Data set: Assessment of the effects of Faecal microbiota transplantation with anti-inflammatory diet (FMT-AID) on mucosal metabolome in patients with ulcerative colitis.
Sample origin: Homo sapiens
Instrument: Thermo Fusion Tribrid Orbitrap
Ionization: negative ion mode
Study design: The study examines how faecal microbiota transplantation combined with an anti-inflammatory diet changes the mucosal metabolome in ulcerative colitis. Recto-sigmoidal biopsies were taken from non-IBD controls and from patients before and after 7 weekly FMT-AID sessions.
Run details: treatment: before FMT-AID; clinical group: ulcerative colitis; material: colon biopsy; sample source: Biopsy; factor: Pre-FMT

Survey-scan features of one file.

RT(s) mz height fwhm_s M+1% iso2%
582 457.191 1.6e4 16 - -
582 326.234 1.5e4 7 - -
582 477.281 1.1e4 11 - -
582 297.208 8.6e3 12 - -
583 450.299 8.9e4 29 23 -
583 227.165 8.8e4 7 - -
583 413.218 6.7e4 7 - -
583 379.249 5.9e4 11 - -
583 395.221 5.7e4 16 35 29
583 741.438 4.8e4 7 - -
583 259.192 3.8e4 13 - -
583 491.229 3.1e4 7 - -
583 179.071 2.6e4 12 - -
583 357.265 2.1e4 7 - -
583 295.155 1.7e4 14 - -
583 297.171 1.7e4 20 - -
583 130.929 1.5e4 34 - -
583 295.192 1.2e4 37 - -
585 425.302 7.5e4 11 26 -
585 375.218 6.3e4 11 - -
585 717.438 6.1e4 14 60 -
585 536.323 5.5e4 5 47 -
585 229.181 3.0e4 9 - -
585 307.192 1.4e4 12 - -
587 480.288 2.2e4 14 - -
587 387.194 2.2e4 14 - -
587 313.202 1.2e4 34 - -
589 249.150 1.1e5 7 - -
589 535.266 8.4e4 7 - -
589 423.275 2.1e4 14 - -
589 197.118 2.0e4 7 - -
589 329.197 1.6e4 20 - -
589 202.051 1.0e4 34 - -
591 464.302 1.1e5 7 27 -
591 267.124 1.1e5 7 - -
591 513.213 9.1e4 5 - -
591 508.328 7.3e4 7 - -
591 287.223 3.1e4 34 - -
591 451.245 2.9e4 7 - -
591 616.285 2.6e4 25 - -
